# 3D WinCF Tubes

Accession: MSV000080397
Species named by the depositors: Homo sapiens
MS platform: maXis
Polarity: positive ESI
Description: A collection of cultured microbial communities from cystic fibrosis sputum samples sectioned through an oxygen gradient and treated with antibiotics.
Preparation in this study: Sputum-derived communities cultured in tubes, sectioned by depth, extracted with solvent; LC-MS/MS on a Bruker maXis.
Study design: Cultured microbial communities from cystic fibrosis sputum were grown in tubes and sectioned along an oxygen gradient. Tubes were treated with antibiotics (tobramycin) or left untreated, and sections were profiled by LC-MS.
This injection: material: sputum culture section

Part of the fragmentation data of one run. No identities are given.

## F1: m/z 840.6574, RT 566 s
mass	Abundance
104.101	9
184.071	100
185.072	10
207.993	9
233.081	9
279.089	16
297.095	12
409.216	9
578.527	8
653.521	7
780.571	8
780.606	8
782.571	22
840.660	11

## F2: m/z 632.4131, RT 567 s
mass	Abundance
184.069	38
233.076	18
251.087	54
262.138	30
266.140	16
293.172	31
294.177	20
518.261	16
518.292	16
572.388	45
573.391	16
629.410	16
630.396	35
632.410	100

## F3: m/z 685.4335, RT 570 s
mass	Abundance
144.070	19
149.051	14
180.132	16
203.122	14
242.284	23
243.296	16
247.160	15
249.117	16
529.456	14
553.336	14
560.490	15
683.450	15
683.638	17
685.430	100

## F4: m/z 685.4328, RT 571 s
mass	Abundance
89.056	21
97.097	23
101.066	16
113.085	16
127.968	16
184.073	18
209.090	15
320.215	16
351.106	18
365.229	19
608.405	21
609.395	16
617.501	15
685.433	100

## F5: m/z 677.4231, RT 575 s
mass	Abundance
184.069	31
233.082	25
279.082	26
495.264	80
505.271	35
506.272	25
533.414	29
551.328	58
566.299	22
607.388	96
608.390	42
663.461	52
674.460	29
677.422	100

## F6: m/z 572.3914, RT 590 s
mass	Abundance
202.120	9
220.128	7
230.117	6
248.124	25
249.131	6
266.137	14
317.170	8
400.243	21
401.249	7
460.266	17
461.269	9
512.370	15
513.373	10
572.392	100

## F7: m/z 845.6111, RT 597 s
mass	Abundance
184.070	100
185.074	8
251.088	7
279.083	19
297.093	14
298.097	10
661.607	17
662.636	10
721.480	12
780.545	21
783.570	8
791.523	10
843.542	10
845.608	43

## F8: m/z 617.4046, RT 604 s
mass	Abundance
87.040	28
93.063	23
121.096	34
168.037	25
228.124	22
235.091	24
505.271	53
506.277	28
574.529	23
580.481	24
584.583	22
615.480	33
615.576	100
617.407	75

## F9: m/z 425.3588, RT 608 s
mass	Abundance
119.083	6
170.993	5
193.040	6
237.107	5
253.071	5
277.802	5
303.184	6
309.279	4
310.093	6
316.035	4
324.326	4
358.348	4
409.313	8
425.359	100

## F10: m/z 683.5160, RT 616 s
mass	Abundance
205.083	16
223.094	14
233.080	19
251.089	72
252.093	18
262.140	24
269.099	91
270.101	24
280.152	17
288.120	18
290.136	35
306.127	24
308.146	100
325.161	31

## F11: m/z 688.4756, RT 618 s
mass	Abundance
205.082	19
216.134	11
233.079	18
251.090	80
252.093	18
262.141	10
269.102	25
308.149	14
325.160	13
519.292	11
631.415	12
632.426	9
686.458	21
688.475	100

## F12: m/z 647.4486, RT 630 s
mass	Abundance
101.070	9
152.113	8
191.070	9
245.195	7
264.268	13
282.273	10
415.364	7
423.205	11
520.370	8
535.323	24
581.376	8
645.457	13
645.636	8
647.450	100

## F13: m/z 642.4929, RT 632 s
mass	Abundance
161.053	11
181.045	44
207.061	23
210.080	11
225.069	12
233.192	10
235.060	22
236.061	17
253.068	100
254.069	25
255.073	9
293.184	11
383.204	9
384.279	11

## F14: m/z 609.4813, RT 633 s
mass	Abundance
121.059	28
150.087	12
174.126	36
177.126	15
203.122	14
204.136	100
205.139	30
248.125	18
266.126	16
276.121	65
276.183	10
277.126	38
294.131	18
350.188	21

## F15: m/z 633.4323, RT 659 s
mass	Abundance
148.005	19
197.078	16
235.127	18
241.066	20
323.289	22
335.119	17
373.147	17
521.301	37
523.318	28
590.582	18
630.468	18
630.507	22
631.486	35
633.435	100

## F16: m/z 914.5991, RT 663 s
mass	Abundance
167.037	25
264.116	24
305.099	24
339.157	26
378.183	33
407.211	25
408.180	26
425.197	28
481.253	26
550.326	33
723.486	25
856.585	25
884.021	24
914.596	100

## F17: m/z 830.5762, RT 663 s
mass	Abundance
144.071	12
166.094	8
184.071	23
277.110	9
279.080	10
295.116	24
334.157	11
374.158	19
392.158	9
661.393	9
768.544	9
769.482	9
828.566	100
830.579	89

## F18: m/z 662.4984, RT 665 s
mass	Abundance
131.063	14
174.077	14
264.270	18
394.367	17
448.304	18
456.006	15
467.325	16
520.517	14
522.410	14
550.370	20
559.397	15
659.614	14
660.645	36
662.497	100

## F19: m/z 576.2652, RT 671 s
mass	Abundance
193.153	12
206.114	12
326.772	16
408.002	12
492.603	12
519.211	13
519.224	13
521.212	15
522.199	14
530.669	13
532.416	11
535.237	100
536.237	37
537.238	43

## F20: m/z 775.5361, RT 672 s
mass	Abundance
123.085	14
124.084	23
146.981	14
176.086	16
184.070	29
307.085	14
310.136	12
428.269	12
595.481	13
633.573	15
719.461	13
772.490	15
772.575	12
775.533	100

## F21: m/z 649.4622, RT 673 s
mass	Abundance
193.043	7
195.061	15
213.072	24
264.270	16
305.169	7
423.194	7
477.316	7
535.320	15
537.340	17
589.439	11
590.448	8
591.444	9
647.444	98
649.462	100

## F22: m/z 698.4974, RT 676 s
mass	Abundance
81.028	10
95.083	12
119.081	100
120.085	16
124.996	9
184.067	18
233.122	10
311.290	14
446.141	10
446.691	10
455.401	10
631.485	10
681.484	10
694.622	15

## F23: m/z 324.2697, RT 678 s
mass	Abundance
99.011	33
99.026	14
100.020	13
101.005	22
112.017	12
113.029	14
128.049	17
149.069	12
182.096	14
200.122	12
220.065	11
280.146	13
281.159	11
324.270	100

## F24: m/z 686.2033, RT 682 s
mass	Abundance
147.064	46
149.043	47
221.082	62
225.040	48
266.998	40
281.051	27
299.057	27
341.017	80
355.069	100
359.024	79
360.075	29
429.087	73
430.091	77
619.532	27

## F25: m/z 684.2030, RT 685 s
mass	Abundance
221.081	21
239.093	23
281.049	19
341.019	24
355.068	66
356.072	32
359.029	27
429.088	100
430.088	46
431.084	32
432.088	15
489.055	15
615.493	15
684.199	16

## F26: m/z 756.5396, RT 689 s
mass	Abundance
181.048	6
184.071	87
225.074	9
253.066	24
271.081	5
302.139	9
320.147	23
321.150	12
647.455	6
696.519	6
711.381	17
712.384	31
713.387	10
756.540	100

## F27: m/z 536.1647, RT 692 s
mass	Abundance
147.062	48
149.040	56
223.062	22
262.248	37
281.051	100
282.276	73
283.040	23
299.058	81
299.307	22
300.060	26
318.787	25
344.972	37
415.033	30
416.031	23

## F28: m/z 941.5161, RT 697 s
mass	Abundance
97.065	15
101.067	100
102.072	15
249.117	14
269.237	13
337.119	13
340.284	15
407.159	15
411.184	14
666.957	13
780.551	15
808.573	15
879.453	14
923.710	13

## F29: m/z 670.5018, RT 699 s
mass	Abundance
90.973	7
133.087	7
186.162	6
200.120	7
205.143	10
446.245	17
558.381	18
559.375	15
560.386	7
629.380	10
666.594	6
667.591	7
667.926	7
670.499	100

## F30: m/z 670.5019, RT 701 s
mass	Abundance
177.088	8
181.046	5
191.186	6
204.137	6
235.170	5
250.135	6
264.266	5
277.127	7
299.307	6
337.229	5
446.254	12
558.377	23
559.382	12
670.504	100

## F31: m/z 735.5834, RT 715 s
mass	Abundance
164.000	19
184.069	38
184.090	17
207.203	17
253.065	27
279.129	36
297.136	22
391.258	100
393.261	22
409.270	23
521.395	41
522.391	18
523.395	17
597.488	22

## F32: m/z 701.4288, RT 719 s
mass	Abundance
184.070	27
185.071	9
186.120	8
228.150	10
356.003	9
357.061	8
497.273	16
505.356	8
530.417	8
532.383	8
645.367	100
646.370	41
647.372	11
699.578	8

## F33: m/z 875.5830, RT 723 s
mass	Abundance
140.077	13
316.076	13
323.116	27
325.106	11
379.175	13
397.185	14
399.227	12
497.978	12
749.501	13
751.520	14
871.604	25
872.626	35
873.627	22
875.585	100

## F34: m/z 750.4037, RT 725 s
mass	Abundance
184.070	26
319.161	13
606.558	15
703.504	14
709.378	100
709.487	13
710.379	57
711.373	55
712.372	17
745.601	19
747.492	14
747.569	14
748.498	28
748.583	13

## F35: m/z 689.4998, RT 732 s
mass	Abundance
137.134	12
177.112	10
196.975	10
208.887	10
454.836	11
576.500	15
577.373	32
577.446	11
578.385	16
594.514	10
686.592	16
687.477	11
687.570	16
689.502	100

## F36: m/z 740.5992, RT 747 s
mass	Abundance
83.082	14
120.959	14
149.055	19
164.007	34
239.052	100
240.054	31
241.063	15
257.062	46
369.193	20
576.509	18
597.474	18
598.487	21
603.529	21
738.516	16

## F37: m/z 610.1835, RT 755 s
mass	Abundance
147.062	20
149.041	17
221.083	26
239.091	42
266.993	17
267.996	20
281.049	18
299.062	68
326.958	17
355.068	100
356.065	56
357.069	38
400.979	17
401.980	17

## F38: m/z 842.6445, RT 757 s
mass	Abundance
146.979	26
161.093	18
235.094	19
236.098	25
261.075	18
279.086	100
280.087	34
297.093	97
298.094	18
409.214	22
610.471	24
780.579	23
782.538	18
842.646	62

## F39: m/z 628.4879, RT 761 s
mass	Abundance
176.063	10
200.944	13
228.920	10
233.002	9
298.285	9
301.211	16
361.021	10
401.945	9
438.483	10
442.012	10
560.503	100
561.505	72
562.511	17
625.580	10

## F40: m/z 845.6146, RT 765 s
mass	Abundance
184.067	3
226.951	3
279.085	19
280.091	6
297.097	4
298.099	6
299.099	3
733.494	5
781.557	3
785.591	5
786.593	6
842.651	9
843.660	9
845.613	100

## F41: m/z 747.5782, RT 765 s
mass	Abundance
124.089	7
143.120	7
184.071	17
241.069	8
242.071	7
483.388	7
505.412	8
588.586	7
603.530	27
605.559	7
635.448	10
744.579	12
745.559	30
747.577	100

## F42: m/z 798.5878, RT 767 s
mass	Abundance
134.022	18
135.083	18
144.933	20
184.073	28
261.103	18
264.264	19
283.260	18
348.153	22
503.371	19
560.501	21
656.574	26
755.503	30
795.497	20
798.588	100

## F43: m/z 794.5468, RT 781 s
mass	Abundance
129.100	23
130.094	51
132.100	26
164.007	23
495.254	29
551.327	23
552.332	32
607.388	100
608.384	63
649.511	33
663.454	82
664.456	46
665.457	31
666.478	26

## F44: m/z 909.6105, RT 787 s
mass	Abundance
90.975	10
124.083	83
146.980	8
164.010	9
214.113	9
240.976	9
244.228	18
245.173	16
247.122	9
247.165	100
248.162	26
248.208	9
249.162	10
359.040	10

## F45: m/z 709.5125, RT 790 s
mass	Abundance
121.096	14
156.994	16
184.070	46
185.076	14
226.953	26
320.866	25
369.811	15
495.270	33
496.277	15
551.328	100
607.388	79
663.453	68
664.454	16
664.561	15

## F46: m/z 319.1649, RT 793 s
mass	Abundance
149.082	7
181.999	9
202.140	7
207.094	8
212.099	16
213.112	30
214.115	8
218.120	7
237.112	13
238.110	10
245.120	7
262.098	7
278.138	13
319.166	100
